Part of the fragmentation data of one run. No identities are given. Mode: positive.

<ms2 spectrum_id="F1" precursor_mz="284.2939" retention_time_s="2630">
<peak_mz>267.255 249.230 266.262 247.297</peak_mz>
<I>100 48 21 4</I>
</ms2>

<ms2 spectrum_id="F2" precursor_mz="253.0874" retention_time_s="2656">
<peak_mz>235.086 211.022 194.990 192.993 217.243 236.165 196.188 138.104 207.222 176.898</peak_mz>
<I>100 84 73 46 20 17 16 15 10 9</I>
</ms2>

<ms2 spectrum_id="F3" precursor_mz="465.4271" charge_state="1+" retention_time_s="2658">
<peak_mz>375.375 393.388 447.399 411.339 448.369 297.307 405.284 391.400 267.198 357.414</peak_mz>
<I>100 99 53 33 13 11 9 8 7 7</I>
</ms2>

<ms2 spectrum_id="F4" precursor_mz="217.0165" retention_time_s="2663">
<peak_mz>157.128 199.092 173.087 155.083 176.046 175.139 115.054 189.155 119.160 159.135</peak_mz>
<I>100 81 76 45 13 12 6 6 5 4</I>
</ms2>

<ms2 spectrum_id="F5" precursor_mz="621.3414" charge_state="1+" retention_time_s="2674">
<peak_mz>415.201 565.315 509.227 416.196 239.048 224.972 337.189 229.021 271.229 335.194</peak_mz>
<I>100 69 26 17 16 15 13 9 8 8</I>
</ms2>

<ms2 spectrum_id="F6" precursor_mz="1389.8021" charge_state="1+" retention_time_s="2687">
<peak_mz>1371.980 1108.329 1340.449 698.555 1260.102 512.287 905.837 1289.966 1353.493 1220.441</peak_mz>
<I>100 68 40 39 37 30 29 23 21 21</I>
</ms2>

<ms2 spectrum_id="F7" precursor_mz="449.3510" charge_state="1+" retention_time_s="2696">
<peak_mz>309.211 141.050 308.296 142.047 431.411 291.233 290.169 85.063 99.107 307.228</peak_mz>
<I>100 91 88 60 58 50 48 47 31 24</I>
</ms2>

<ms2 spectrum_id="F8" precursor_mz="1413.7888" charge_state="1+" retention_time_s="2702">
<peak_mz>1266.940 1267.933 696.387 901.839 697.438</peak_mz>
<I>100 60 25 25 23</I>
</ms2>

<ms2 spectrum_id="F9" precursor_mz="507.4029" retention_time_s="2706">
<peak_mz>489.519 490.492 447.360 450.196 471.545 252.286 409.304 435.464 449.476 335.314</peak_mz>
<I>100 24 15 12 11 10 10 8 7 7</I>
</ms2>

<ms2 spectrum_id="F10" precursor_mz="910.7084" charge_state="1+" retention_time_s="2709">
<peak_mz>650.716 892.800 893.600 850.791 823.562 651.657 809.404 599.475 852.829 882.754</peak_mz>
<I>100 57 37 34 31 25 21 21 18 16</I>
</ms2>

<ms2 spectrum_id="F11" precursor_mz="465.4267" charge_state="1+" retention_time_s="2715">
<peak_mz>393.390 375.402 411.381 447.470 297.330 357.337</peak_mz>
<I>100 43 22 4 3 3</I>
</ms2>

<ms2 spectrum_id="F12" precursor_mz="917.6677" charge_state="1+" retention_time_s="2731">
<peak_mz>470.349 471.334 469.358</peak_mz>
<I>100 61 58</I>
</ms2>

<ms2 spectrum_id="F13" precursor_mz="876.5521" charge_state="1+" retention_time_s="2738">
<peak_mz>791.537 691.907 858.823 818.704 577.735 700.787 859.888 691.281 603.681 795.133</peak_mz>
<I>100 62 35 31 31 24 18 17 16 13</I>
</ms2>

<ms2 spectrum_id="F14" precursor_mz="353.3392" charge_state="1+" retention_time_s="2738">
<peak_mz>299.293 353.338 95.085 109.101 97.101 281.283 123.116 111.116 137.132 103.075</peak_mz>
<I>100 70 18 15 13 9 9 8 5 5</I>
</ms2>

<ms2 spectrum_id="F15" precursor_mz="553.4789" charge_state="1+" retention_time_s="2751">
<peak_mz>481.480 535.525 463.466 409.404 427.400</peak_mz>
<I>100 39 13 8 3</I>
</ms2>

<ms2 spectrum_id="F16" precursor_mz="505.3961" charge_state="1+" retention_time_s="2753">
<peak_mz>487.433 488.554 429.489 477.428 433.500 401.437 205.151 423.372 449.451 461.466</peak_mz>
<I>100 44 13 9 9 8 8 8 8 7</I>
</ms2>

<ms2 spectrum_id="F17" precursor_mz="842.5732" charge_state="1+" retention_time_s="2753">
<peak_mz>824.705 657.775 680.675 262.277 783.596 782.745 757.762 393.169 500.668 701.619</peak_mz>
<I>100 86 82 70 64 62 57 47 41 39</I>
</ms2>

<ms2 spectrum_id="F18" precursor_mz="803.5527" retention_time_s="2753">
<peak_mz>219.174 220.177 184.073 221.180</peak_mz>
<I>100 76 26 14</I>
</ms2>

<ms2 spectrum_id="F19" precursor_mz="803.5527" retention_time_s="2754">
<peak_mz>219.129 220.111 786.502 221.101 730.627 785.396 203.076 729.703 204.081</peak_mz>
<I>100 79 41 18 9 8 7 6 4</I>
</ms2>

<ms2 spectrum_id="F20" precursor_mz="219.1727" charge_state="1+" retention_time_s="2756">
<peak_mz>203.128 201.211 149.074 191.159 159.170 163.195 135.132 141.075 123.061 156.084</peak_mz>
<I>100 18 12 10 9 7 7 5 4 4</I>
</ms2>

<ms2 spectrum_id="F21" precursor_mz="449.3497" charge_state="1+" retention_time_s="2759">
<peak_mz>141.022 291.136 142.048 290.157 309.155 85.018 308.163 289.263 431.476 99.105</peak_mz>
<I>100 87 83 73 45 44 39 32 30 29</I>
</ms2>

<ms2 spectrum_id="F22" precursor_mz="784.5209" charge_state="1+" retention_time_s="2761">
<peak_mz>184.073 219.174 220.177 203.142 124.999 120.966 313.274 146.981</peak_mz>
<I>100 22 11 8 5 5 4 4</I>
</ms2>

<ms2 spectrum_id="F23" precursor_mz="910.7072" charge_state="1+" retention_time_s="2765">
<peak_mz>650.627 692.369 649.563 474.238 910.720 825.688 283.084 648.567 851.020 893.620</peak_mz>
<I>100 91 84 63 52 38 35 33 33 29</I>
</ms2>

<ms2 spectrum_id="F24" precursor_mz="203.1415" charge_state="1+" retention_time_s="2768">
<peak_mz>161.190 185.103 147.137 175.177 119.064 143.108 121.129 150.139 161.999 87.025</peak_mz>
<I>100 80 68 38 25 21 17 16 14 14</I>
</ms2>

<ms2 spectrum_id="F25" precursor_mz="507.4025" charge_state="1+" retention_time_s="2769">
<peak_mz>489.516 490.458 450.024 447.423 461.398 488.878 449.413 448.469 471.469 240.896</peak_mz>
<I>100 21 14 13 11 10 9 5 5 5</I>
</ms2>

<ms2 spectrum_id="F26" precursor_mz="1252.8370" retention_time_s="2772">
<peak_mz>930.730 723.642 931.842 952.379 669.451 634.902 1195.875 1194.588 1196.520 665.161</peak_mz>
<I>100 94 71 66 58 57 41 40 38 38</I>
</ms2>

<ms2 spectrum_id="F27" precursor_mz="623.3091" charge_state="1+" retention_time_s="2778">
<peak_mz>606.169 267.186 322.000 567.412 604.784 249.296 511.278 565.564</peak_mz>
<I>100 48 35 11 8 5 3 3</I>
</ms2>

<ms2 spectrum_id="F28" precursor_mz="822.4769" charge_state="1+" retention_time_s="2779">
<peak_mz>623.631 604.411 804.783 483.273 763.633 724.731 460.419 459.427 518.546 184.180</peak_mz>
<I>100 79 36 35 26 22 19 13 11 10</I>
</ms2>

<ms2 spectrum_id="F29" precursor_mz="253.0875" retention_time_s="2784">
<peak_mz>168.984 196.169 195.035 116.967 108.926 236.200 132.962 235.216 211.031 138.127</peak_mz>
<I>100 70 38 29 27 20 16 16 16 15</I>
</ms2>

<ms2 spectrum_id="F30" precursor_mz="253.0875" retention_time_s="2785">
<peak_mz>195.053 235.185 211.009 59.023 192.976 196.217 236.268 207.193 217.150 138.143</peak_mz>
<I>100 68 56 52 35 17 13 10 9 7</I>
</ms2>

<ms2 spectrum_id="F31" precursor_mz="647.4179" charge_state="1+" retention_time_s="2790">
<peak_mz>591.357 535.296 647.421 479.233</peak_mz>
<I>100 68 67 10</I>
</ms2>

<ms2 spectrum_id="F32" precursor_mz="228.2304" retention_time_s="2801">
<peak_mz>210.263 211.200 128.048 193.197 170.148 102.132 186.229 114.123 126.140 187.132</peak_mz>
<I>100 61 46 39 32 28 22 13 11 10</I>
</ms2>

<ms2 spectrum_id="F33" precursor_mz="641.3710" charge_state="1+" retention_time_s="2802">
<peak_mz>623.539 517.479 624.611 469.357 195.007 495.536 438.062 583.668 411.372 580.658</peak_mz>
<I>100 87 63 27 15 15 11 11 10 9</I>
</ms2>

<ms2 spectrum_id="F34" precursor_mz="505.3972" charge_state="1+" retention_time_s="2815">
<peak_mz>487.464 497.111 488.596 486.708 379.346 319.390 346.268 393.300 489.699 207.788</peak_mz>
<I>100 73 37 17 10 10 9 8 7 7</I>
</ms2>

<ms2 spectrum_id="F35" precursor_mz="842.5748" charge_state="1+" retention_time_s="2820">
<peak_mz>741.560 824.649 657.627 487.371 643.866 784.746 463.439 782.724 819.214 393.183</peak_mz>
<I>100 46 43 18 17 15 14 14 13 13</I>
</ms2>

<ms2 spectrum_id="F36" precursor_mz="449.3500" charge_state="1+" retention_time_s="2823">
<peak_mz>290.182 291.143 141.047 142.076 289.143 85.045 309.264 99.058 308.177 143.079</peak_mz>
<I>100 97 83 71 42 32 26 26 22 20</I>
</ms2>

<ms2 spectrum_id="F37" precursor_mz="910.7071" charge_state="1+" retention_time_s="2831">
<peak_mz>650.587 892.922 893.824 283.183 726.712 823.720 824.617 711.744 648.701 811.959</peak_mz>
<I>100 78 66 65 55 49 44 42 41 38</I>
</ms2>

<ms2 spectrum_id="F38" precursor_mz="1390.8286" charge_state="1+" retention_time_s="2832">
<peak_mz>1320.175 1124.211 706.890 1375.008 1137.949 1346.963 1321.037 732.651 1340.262 1009.880</peak_mz>
<I>100 74 72 51 40 27 27 26 24 23</I>
</ms2>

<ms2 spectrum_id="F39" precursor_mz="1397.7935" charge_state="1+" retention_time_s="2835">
<peak_mz>1397.795 1250.737 1251.740 885.606 696.230 697.233 550.172 723.555 884.604 552.187</peak_mz>
<I>100 79 32 25 20 15 13 13 11 10</I>
</ms2>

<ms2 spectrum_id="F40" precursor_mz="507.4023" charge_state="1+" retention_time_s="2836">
<peak_mz>109.100 346.863 95.085 264.101 235.032 434.375 207.139 151.019 111.084</peak_mz>
<I>100 88 85 79 71 66 66 62 58</I>
</ms2>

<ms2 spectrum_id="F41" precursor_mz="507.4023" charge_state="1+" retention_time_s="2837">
<peak_mz>489.550 449.823 447.419 490.480 461.478 462.530 488.592 448.351 433.471 395.278</peak_mz>
<I>100 20 19 16 13 7 6 5 5 4</I>
</ms2>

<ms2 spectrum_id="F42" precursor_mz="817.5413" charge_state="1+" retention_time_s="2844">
<peak_mz>219.136 744.466 688.443 576.368 632.462 526.418 817.539 203.193 800.816 799.825</peak_mz>
<I>100 92 49 18 17 16 14 10 6 4</I>
</ms2>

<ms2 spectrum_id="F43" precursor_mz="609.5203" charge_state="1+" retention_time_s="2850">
<peak_mz>355.045 591.549 281.155 592.532 549.452 551.499 553.402 573.594 574.536 580.228</peak_mz>
<I>100 71 44 25 14 14 10 8 8 7</I>
</ms2>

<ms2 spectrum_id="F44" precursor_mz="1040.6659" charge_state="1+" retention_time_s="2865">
<peak_mz>1022.763 536.658 860.769 929.575 955.805 878.726 924.462 930.830 1023.658 698.832</peak_mz>
<I>100 42 22 14 11 10 7 6 6 5</I>
</ms2>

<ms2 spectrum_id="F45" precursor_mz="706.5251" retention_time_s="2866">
<peak_mz>184.005 184.995 186.001</peak_mz>
<I>100 27 12</I>
</ms2>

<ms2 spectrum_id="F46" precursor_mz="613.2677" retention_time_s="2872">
<peak_mz>596.151 327.249 239.123 339.970 594.552 269.272</peak_mz>
<I>100 83 44 25 6 4</I>
</ms2>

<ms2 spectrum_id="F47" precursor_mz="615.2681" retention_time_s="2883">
<peak_mz>598.385 239.167 597.655 328.289 327.283 342.039 240.161 241.249 339.894 596.566</peak_mz>
<I>100 33 27 21 20 18 9 8 7 7</I>
</ms2>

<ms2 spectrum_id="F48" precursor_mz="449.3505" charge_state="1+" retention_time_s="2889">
<peak_mz>291.136 290.145 141.033 142.044 431.418 289.137 309.179 308.190 148.924 149.930</peak_mz>
<I>100 93 74 66 49 48 44 43 37 26</I>
</ms2>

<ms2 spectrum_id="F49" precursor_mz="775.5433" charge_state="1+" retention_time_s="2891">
<peak_mz>184.073 185.077 339.288 124.998 95.085</peak_mz>
<I>100 12 11 3 3</I>
</ms2>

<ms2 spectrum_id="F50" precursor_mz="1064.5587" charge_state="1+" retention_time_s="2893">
<peak_mz>902.746 901.711 1019.964 799.595 1047.318 936.014 1045.931 879.611 1035.578 388.855</peak_mz>
<I>100 81 62 62 46 43 40 40 37 36</I>
</ms2>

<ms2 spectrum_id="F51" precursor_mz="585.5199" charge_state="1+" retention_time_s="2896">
<peak_mz>473.280 529.342 417.217 287.236 203.179 95.085 121.101 133.100 119.085 91.054</peak_mz>
<I>100 35 18 5 5 5 4 4 4 4</I>
</ms2>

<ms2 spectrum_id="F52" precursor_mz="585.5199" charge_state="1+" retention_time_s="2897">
<peak_mz>529.372 269.212 203.141 287.253 473.354 567.539 281.213 568.539 299.322 353.372</peak_mz>
<I>100 33 9 9 9 9 8 4 4 4</I>
</ms2>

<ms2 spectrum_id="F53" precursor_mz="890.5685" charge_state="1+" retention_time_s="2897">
<peak_mz>286.989 287.992 803.551 728.472</peak_mz>
<I>100 12 9 4</I>
</ms2>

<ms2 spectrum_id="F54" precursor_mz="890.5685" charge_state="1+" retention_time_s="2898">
<peak_mz>286.986 803.710 287.991 872.838 830.794 626.686 872.154 805.690 873.757 705.729</peak_mz>
<I>100 26 22 19 7 6 6 5 4 4</I>
</ms2>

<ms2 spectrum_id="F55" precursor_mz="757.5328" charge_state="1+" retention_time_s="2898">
<peak_mz>184.073 185.076 186.077 339.289 155.010</peak_mz>
<I>100 33 21 8 5</I>
</ms2>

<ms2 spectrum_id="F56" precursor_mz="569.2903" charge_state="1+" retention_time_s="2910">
<peak_mz>457.168 401.105 513.230</peak_mz>
<I>100 18 15</I>
</ms2>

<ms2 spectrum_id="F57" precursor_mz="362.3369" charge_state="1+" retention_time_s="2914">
<peak_mz>344.349 345.286 305.223 302.240 304.247 180.219 123.055 334.390 320.241 281.007</peak_mz>
<I>100 79 44 32 29 22 22 20 20 20</I>
</ms2>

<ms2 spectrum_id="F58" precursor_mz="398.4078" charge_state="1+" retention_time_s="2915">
<peak_mz>380.377 299.136 381.441 370.436 338.296 362.309 356.409 199.087 337.277 339.295</peak_mz>
<I>100 71 32 21 11 11 11 11 7 7</I>
</ms2>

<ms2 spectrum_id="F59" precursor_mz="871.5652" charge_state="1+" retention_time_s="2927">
<peak_mz>283.018 611.540 589.515 313.251 505.233 261.038 184.073 369.279 343.262 295.240</peak_mz>
<I>100 83 22 19 14 14 13 12 11 9</I>
</ms2>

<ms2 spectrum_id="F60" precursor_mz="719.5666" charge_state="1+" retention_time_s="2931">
<peak_mz>184.020 701.605</peak_mz>
<I>100 17</I>
</ms2>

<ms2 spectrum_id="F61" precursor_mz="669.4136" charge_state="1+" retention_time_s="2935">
<peak_mz>611.435 651.638 613.422 609.514 652.543 593.455 650.717 524.410 553.388 571.648</peak_mz>
<I>100 99 20 20 19 18 14 12 12 11</I>
</ms2>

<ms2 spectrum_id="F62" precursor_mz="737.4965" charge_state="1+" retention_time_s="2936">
<peak_mz>482.398 639.607 483.445 719.762 183.971 677.559 679.542 596.574 718.979 678.563</peak_mz>
<I>100 96 88 88 82 70 64 60 58 58</I>
</ms2>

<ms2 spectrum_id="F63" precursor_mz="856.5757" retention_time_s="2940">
<peak_mz>183.998 769.543 184.989 838.707 671.688 186.063 839.604 832.513 797.560 527.269</peak_mz>
<I>100 24 20 20 14 9 8 8 7 6</I>
</ms2>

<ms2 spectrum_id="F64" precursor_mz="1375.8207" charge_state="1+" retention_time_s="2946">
<peak_mz>1316.043 1216.721 1229.814 596.682 1230.922 1338.752 671.606 932.872 864.516 1357.742</peak_mz>
<I>100 78 59 48 45 42 40 39 38 37</I>
</ms2>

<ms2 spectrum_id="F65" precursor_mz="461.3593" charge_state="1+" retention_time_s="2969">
<peak_mz>289.073 303.092 141.019 155.035 99.019 307.164 85.038 321.163 148.940 113.006</peak_mz>
<I>100 91 73 69 41 38 35 30 14 11</I>
</ms2>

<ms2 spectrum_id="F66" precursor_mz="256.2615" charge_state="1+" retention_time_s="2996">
<peak_mz>239.269 238.291 196.243 221.204 220.240 102.130 198.129 88.104 154.099 142.155</peak_mz>
<I>100 43 16 16 15 13 8 8 7 7</I>
</ms2>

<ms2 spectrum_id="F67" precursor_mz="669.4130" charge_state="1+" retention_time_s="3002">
<peak_mz>611.430 651.494 489.671 488.673 593.600 609.461 652.469 633.870 521.713 551.516</peak_mz>
<I>100 39 15 12 6 6 5 4 4 4</I>
</ms2>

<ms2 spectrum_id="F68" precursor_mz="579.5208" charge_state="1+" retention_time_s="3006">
<peak_mz>265.228 266.236 239.199 240.197 322.300 504.573 321.339 323.289 561.587 247.227</peak_mz>
<I>100 83 44 44 42 29 27 25 23 19</I>
</ms2>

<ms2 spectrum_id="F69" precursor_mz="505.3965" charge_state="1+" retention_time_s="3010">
<peak_mz>487.525 488.526 447.490 469.483 433.499 496.950 449.421 460.560 365.399 181.085</peak_mz>
<I>100 31 19 13 12 11 6 5 5 4</I>
</ms2>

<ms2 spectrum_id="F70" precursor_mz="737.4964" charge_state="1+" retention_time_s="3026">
<peak_mz>184.051 639.529 679.566 719.664 185.069 694.590 552.715 596.674</peak_mz>
<I>100 98 22 17 10 4 3 3</I>
</ms2>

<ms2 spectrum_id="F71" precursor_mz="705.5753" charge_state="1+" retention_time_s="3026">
<peak_mz>184.073 185.076 186.077</peak_mz>
<I>100 26 11</I>
</ms2>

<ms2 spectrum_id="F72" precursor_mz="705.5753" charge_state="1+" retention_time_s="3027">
<peak_mz>184.012 185.004 686.646 687.701 186.006</peak_mz>
<I>100 22 10 6 5</I>
</ms2>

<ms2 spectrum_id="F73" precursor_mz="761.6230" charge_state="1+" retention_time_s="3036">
<peak_mz>184.021 184.983 703.651 576.672 702.751 743.725 663.565 701.705 523.505</peak_mz>
<I>100 23 15 11 9 7 5 4 3</I>
</ms2>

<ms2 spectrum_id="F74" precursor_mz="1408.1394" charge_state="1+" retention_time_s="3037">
<peak_mz>703.851 704.720 887.750 886.802 705.643 888.699 718.718 717.693 686.722</peak_mz>
<I>100 96 79 53 22 22 4 3 3</I>
</ms2>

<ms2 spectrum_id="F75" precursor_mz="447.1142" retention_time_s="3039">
<peak_mz>343.014 361.025 149.044 341.016 149.023 342.017 147.065 360.028 359.028 431.086</peak_mz>
<I>100 54 21 19 16 15 11 8 8 8</I>
</ms2>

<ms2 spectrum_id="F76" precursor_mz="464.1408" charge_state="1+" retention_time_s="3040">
<peak_mz>343.015 361.025 431.086 342.017 341.017 149.045 147.065 360.029 359.027 151.041</peak_mz>
<I>100 53 21 19 18 17 10 9 7 7</I>
</ms2>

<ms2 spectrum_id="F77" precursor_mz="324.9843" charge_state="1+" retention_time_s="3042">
<peak_mz>307.349 306.345 283.355 265.224 199.121 268.312 137.143 308.336 264.067 123.107</peak_mz>
<I>100 31 18 17 15 14 13 13 11 8</I>
</ms2>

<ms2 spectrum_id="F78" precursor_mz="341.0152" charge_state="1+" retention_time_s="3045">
<peak_mz>324.965 285.262 323.241 267.307 95.029 123.121 326.095 109.131 111.108 81.086</peak_mz>
<I>100 12 9 8 8 7 7 5 5 4</I>
</ms2>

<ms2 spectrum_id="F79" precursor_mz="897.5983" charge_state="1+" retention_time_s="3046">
<peak_mz>703.695 879.757 637.673 712.711 638.681 880.819 839.892 774.872 756.711 838.912</peak_mz>
<I>100 43 36 14 13 13 11 9 8 8</I>
</ms2>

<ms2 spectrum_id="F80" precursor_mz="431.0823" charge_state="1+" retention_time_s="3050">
<peak_mz>343.023 360.996 342.004 341.006 320.915 360.114</peak_mz>
<I>100 17 15 14 5 4</I>
</ms2>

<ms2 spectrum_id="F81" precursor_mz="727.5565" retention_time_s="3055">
<peak_mz>668.487 544.495 543.492 667.483 727.559 542.488 146.981</peak_mz>
<I>100 76 29 21 20 11 9</I>
</ms2>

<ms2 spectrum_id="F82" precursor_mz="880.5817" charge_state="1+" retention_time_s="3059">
<peak_mz>556.571 793.562 718.697 184.016 821.664 538.651 862.923 794.618</peak_mz>
<I>100 24 13 8 7 6 4 4</I>
</ms2>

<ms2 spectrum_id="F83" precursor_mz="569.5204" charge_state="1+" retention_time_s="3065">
<peak_mz>551.533 552.524 511.509 533.689 550.576 429.161 497.469 547.191 513.351 561.115</peak_mz>
<I>100 32 25 18 17 14 14 12 10 7</I>
</ms2>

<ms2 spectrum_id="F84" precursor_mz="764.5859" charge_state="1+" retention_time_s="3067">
<peak_mz>184.073 579.524 666.457 623.497</peak_mz>
<I>100 11 11 5</I>
</ms2>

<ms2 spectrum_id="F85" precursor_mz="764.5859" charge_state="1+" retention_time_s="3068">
<peak_mz>706.601 579.606 623.679 666.530 183.982 578.612 577.593</peak_mz>
<I>100 22 10 5 4 4 4</I>
</ms2>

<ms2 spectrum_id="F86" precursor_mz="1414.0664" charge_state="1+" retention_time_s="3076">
<peak_mz>707.587 706.679 708.564 721.612 720.620 890.672 889.672 1354.004 722.591</peak_mz>
<I>100 89 20 16 13 7 4 4 3</I>
</ms2>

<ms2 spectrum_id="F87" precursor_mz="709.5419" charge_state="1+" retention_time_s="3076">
<peak_mz>184.073 185.076 186.077</peak_mz>
<I>100 33 23</I>
</ms2>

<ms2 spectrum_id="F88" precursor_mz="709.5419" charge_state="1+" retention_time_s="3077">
<peak_mz>184.033 185.030 186.044</peak_mz>
<I>100 37 21</I>
</ms2>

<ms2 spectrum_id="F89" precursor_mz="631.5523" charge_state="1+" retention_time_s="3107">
<peak_mz>346.285 345.302 290.234 289.222 267.240 347.273 163.080 556.620 272.216 268.242</peak_mz>
<I>100 72 26 22 20 20 19 18 16 15</I>
</ms2>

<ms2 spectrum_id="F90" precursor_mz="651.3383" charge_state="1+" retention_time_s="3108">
<peak_mz>634.246 295.310 322.005 277.275 341.363 632.444</peak_mz>
<I>100 89 49 10 4 4</I>
</ms2>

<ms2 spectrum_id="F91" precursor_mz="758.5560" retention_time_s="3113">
<peak_mz>183.959 698.554 184.984 699.570 185.990 697.652 740.691</peak_mz>
<I>100 22 17 13 6 4 3</I>
</ms2>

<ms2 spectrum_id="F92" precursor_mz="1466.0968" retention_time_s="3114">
<peak_mz>733.699 732.749 734.663 747.706 746.710 748.694 1407.171 916.779 917.837</peak_mz>
<I>100 64 52 15 9 8 6 5 4</I>
</ms2>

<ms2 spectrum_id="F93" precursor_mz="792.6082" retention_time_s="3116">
<peak_mz>184.073 609.483 146.981 733.475 185.076 587.501 651.526</peak_mz>
<I>100 19 11 11 9 5 4</I>
</ms2>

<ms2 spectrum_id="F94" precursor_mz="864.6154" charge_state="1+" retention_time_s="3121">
<peak_mz>806.703 540.594 679.693 653.695 846.753 702.658 522.660 763.633 782.587 805.822</peak_mz>
<I>100 88 39 24 12 12 11 6 5 3</I>
</ms2>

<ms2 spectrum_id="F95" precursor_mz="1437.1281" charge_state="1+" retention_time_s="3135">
<peak_mz>732.671 915.705 705.734 746.696 719.682 704.937 916.707 733.680</peak_mz>
<I>100 99 61 9 4 4 4 3</I>
</ms2>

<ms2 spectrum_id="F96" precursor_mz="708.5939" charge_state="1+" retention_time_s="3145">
<peak_mz>184.073 185.076 186.077 124.999</peak_mz>
<I>100 32 21 3</I>
</ms2>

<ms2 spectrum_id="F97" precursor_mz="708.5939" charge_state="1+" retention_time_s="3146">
<peak_mz>183.967 184.960 185.977 690.689</peak_mz>
<I>100 36 19 5</I>
</ms2>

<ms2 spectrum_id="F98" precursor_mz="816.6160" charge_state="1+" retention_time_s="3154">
<peak_mz>631.666 757.681 758.670 630.665 183.998 718.648 629.714 799.830 633.592 798.696</peak_mz>
<I>100 39 34 24 23 13 12 8 7 5</I>
</ms2>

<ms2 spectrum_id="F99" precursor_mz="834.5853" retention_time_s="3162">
<peak_mz>184.025 185.011 649.649 186.007 747.663</peak_mz>
<I>100 26 12 8 5</I>
</ms2>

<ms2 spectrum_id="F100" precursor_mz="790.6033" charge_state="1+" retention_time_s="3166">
<peak_mz>732.669 605.673 184.034 591.736 692.592 649.751 604.684 603.649</peak_mz>
<I>100 44 39 14 11 7 5 3</I>
</ms2>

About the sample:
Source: Homo sapiens
Acquired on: LTQ Orbitrap Velos
Sample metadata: method: lipidomics, positive mode; time: 7 hours; material: Calu-3 2B4 cells; treatment: MERS-CoV expressing RFP infection
Data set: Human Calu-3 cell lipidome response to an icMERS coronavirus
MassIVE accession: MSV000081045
